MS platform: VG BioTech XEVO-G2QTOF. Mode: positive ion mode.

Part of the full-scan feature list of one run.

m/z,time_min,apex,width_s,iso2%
117.937,0.37,2.1e2,5,-
159.969,0.37,2.4e2,3,-
145.931,0.37,2.0e2,2,-
158.004,0.37,1.2e2,1,-
154.963,0.38,1.2e2,7,-
142.959,0.40,1.8e2,5,-
147.928,0.40,1.2e2,7,-
118.943,0.41,2.6e2,3,-
142.963,0.41,1.5e2,3,-
97.969,0.42,1.5e2,4,-
156.967,0.43,1.5e2,2,-
182.963,0.44,1.8e2,3,-
113.959,0.44,1.5e2,4,-
96.960,0.44,1.8e2,5,-
184.983,0.45,2.3e2,6,-
112.954,0.45,1.3e2,2,-
97.967,0.46,2.0e2,5,-
143.961,0.47,2.5e2,4,-
142.959,0.48,2.2e2,5,-
149.932,0.48,1.4e2,4,-
139.962,0.50,1.8e2,4,-
171.994,0.50,1.5e2,9,-
182.961,0.50,1.3e2,4,-
154.968,0.51,1.4e2,4,-
143.958,0.53,3.8e2,5,-
163.940,0.53,3.6e2,11,-
184.987,0.53,1.7e2,2,-
156.966,0.53,2.1e2,6,-
169.973,0.53,1.3e2,2,-
107.950,0.54,3.6e2,1,-
154.991,0.54,1.4e2,2,-
169.977,0.54,1.3e2,2,-
117.934,0.56,2.4e2,3,-
97.966,0.56,1.7e2,3,-
161.970,0.56,1.6e2,2,-
96.961,0.56,1.5e2,2,-
145.930,0.57,2.4e2,15,-
159.970,0.58,1.8e2,2,-
107.950,0.58,1.8e2,3,-
186.980,0.58,1.6e2,2,-
118.944,0.61,2.3e2,5,-
184.987,0.61,1.9e2,3,-
149.935,0.61,1.2e2,2,-
169.977,0.62,1.9e2,2,-
142.963,0.63,1.7e2,3,-
96.962,0.63,1.4e2,3,-
163.944,0.63,1.4e2,3,-
143.962,0.65,2.3e2,7,-
117.936,0.66,1.9e2,4,-
153.128,0.66,1.3e2,5,-
156.964,0.67,1.7e2,5,-
142.958,0.67,1.4e2,7,-
184.982,0.68,1.5e2,5,-
182.990,0.70,1.4e2,2,-
203.919,0.71,1.2e2,4,-
66.019,0.74,3.5e2,5,-
123.040,0.74,1.6e2,3,-
94.548,0.74,1.4e2,3,-
399.151,0.88,2.8e2,5,-
128.950,0.89,2.7e2,5,-
203.048,0.92,2.0e2,8,-
186.998,0.92,1.8e2,14,-
69.033,0.94,4.0e2,4,-
97.028,0.94,3.8e2,10,-
109.027,0.94,2.6e2,6,-
158.116,0.94,1.9e2,6,-
189.039,0.95,4.0e2,4,-
351.065,0.95,3.5e2,6,-
411.165,0.95,2.8e2,5,-
106.049,0.95,2.6e2,9,-
294.001,0.95,2.6e2,8,-
354.110,0.95,2.0e2,4,-
204.086,0.95,2.0e2,8,-
233.982,0.95,2.0e2,11,-
409.150,0.95,1.7e2,4,-
361.943,0.95,1.4e2,8,-
136.062,0.97,3.3e2,4,-
347.150,0.97,3.3e2,3,-
114.054,0.97,2.1e2,8,-
276.999,0.97,2.1e2,8,-
112.051,0.97,1.9e2,5,-
147.061,0.97,1.2e2,8,-
613.161,0.99,2.5e2,7,-
130.087,0.99,1.6e2,10,-
291.024,1.01,1.4e2,6,-
171.028,1.01,1.2e2,9,-
141.956,1.05,1.9e2,7,-
244.088,1.07,3.7e2,4,-
159.946,1.07,1.6e2,6,-
322.962,1.07,3.0e2,4,-
334.967,1.07,1.3e2,2,-
302.071,1.08,2.8e2,2,-
189.035,1.08,2.0e2,10,-
143.033,1.08,2.0e2,10,-
203.955,1.08,1.5e2,3,-
206.963,1.08,1.3e2,5,-
89.023,1.09,2.2e2,7,-
130.964,1.09,1.9e2,7,-
230.986,1.09,2.5e2,4,-
100.038,1.09,2.3e2,2,-
300.042,1.09,1.8e2,4,-
291.017,1.10,2.7e2,2,-
150.079,1.10,1.4e2,2,-
315.932,1.10,1.3e2,2,-
233.057,1.11,2.2e2,3,-
229.977,1.11,1.5e2,6,-
286.914,1.11,1.3e2,2,-
277.980,1.11,3.1e2,3,-
262.098,1.12,2.5e2,3,-
310.084,1.12,2.3e2,5,-
231.970,1.12,1.4e2,4,-
286.925,1.12,1.2e2,7,-
262.091,1.12,2.2e2,5,-
291.023,1.12,2.1e2,3,-
231.965,1.12,1.7e2,8,-
189.039,1.13,4.1e2,4,-
310.091,1.13,1.5e2,2,-
147.931,1.13,1.4e2,3,-
143.036,1.13,1.2e2,2,-
128.953,1.13,1.6e2,2,-
184.981,1.13,1.2e2,5,-
162.078,1.14,1.3e2,1,-
363.975,1.15,2.0e2,2,-
131.033,1.15,3.2e2,5,-
84.045,1.15,3.0e2,4,-
116.071,1.15,1.6e2,7,-
185.948,1.15,1.2e2,3,-
229.953,1.16,3.7e2,5,-
113.024,1.16,1.9e2,5,-
381.082,1.16,3.8e2,4,-
244.077,1.16,3.5e2,4,-
113.962,1.16,2.5e2,5,-
150.062,1.16,2.5e2,5,-
72.080,1.17,3.9e2,5,-
130.967,1.17,2.9e2,7,-
136.062,1.20,3.2e2,7,-
307.085,1.20,1.6e2,5,-
174.078,1.20,1.5e2,6,-
348.079,1.20,1.4e2,6,-
114.971,1.20,1.4e2,11,-
133.029,1.21,2.3e2,2,-
310.089,1.21,1.3e2,2,-
147.076,1.21,1.3e2,6,-
162.020,1.21,1.2e2,5,-
150.055,1.22,2.6e2,9,-
336.943,1.22,1.7e2,3,-
246.094,1.23,2.2e2,4,-
245.943,1.23,1.8e2,5,-
437.983,1.24,3.2e2,3,-
335.988,1.24,1.5e2,3,-
201.953,1.25,3.0e2,3,-
263.012,1.25,2.5e2,2,-
98.981,1.25,1.5e2,4,-
440.979,1.25,1.4e2,5,-
215.015,1.25,2.1e2,4,-
189.040,1.26,2.2e2,11,-
291.954,1.26,1.3e2,4,-
438.987,1.27,3.4e2,3,-
264.961,1.27,1.5e2,3,-
277.032,1.28,3.7e2,8,-
70.064,1.28,3.0e2,3,-
245.947,1.28,1.4e2,3,-
394.988,1.28,1.3e2,8,-
143.034,1.29,1.4e2,7,-
263.014,1.29,1.3e2,7,-
437.971,1.29,3.3e2,4,-
240.104,1.29,1.4e2,2,-
70.067,1.30,2.6e2,2,-
381.086,1.30,1.7e2,6,-
291.946,1.31,1.2e2,9,-
83.031,1.36,1.4e2,5,-
147.075,1.36,1.3e2,8,-
335.075,1.37,3.1e2,8,-
128.110,1.37,1.7e2,6,-
291.057,1.37,1.2e2,6,-
251.069,1.38,4.1e2,8,-
290.078,1.38,2.0e2,5,-
128.103,1.38,1.4e2,4,-
346.050,1.39,2.2e2,6,-
130.022,1.39,2.1e2,4,-
303.072,1.39,2.0e2,13,-
233.979,1.39,1.6e2,9,-
220.117,1.39,1.2e2,11,-
304.074,1.41,1.9e2,4,-
426.013,1.42,2.3e2,12,-
444.175,1.43,2.3e2,7,-
382.026,1.43,1.8e2,13,-
305.966,1.43,1.5e2,13,-
309.165,1.43,1.3e2,9,-
382.018,1.45,2.9e2,8,-
277.030,1.45,2.6e2,4,-
664.120,1.45,1.8e2,5,-
85.028,1.45,1.5e2,12,-
440.971,1.50,1.8e2,8,-
193.035,1.50,1.4e2,3,-
437.986,1.51,3.2e2,4,-
201.953,1.51,2.0e2,11,-
212.006,1.51,1.9e2,6,-
187.940,1.51,1.3e2,8,-
407.038,1.51,1.2e2,3,-
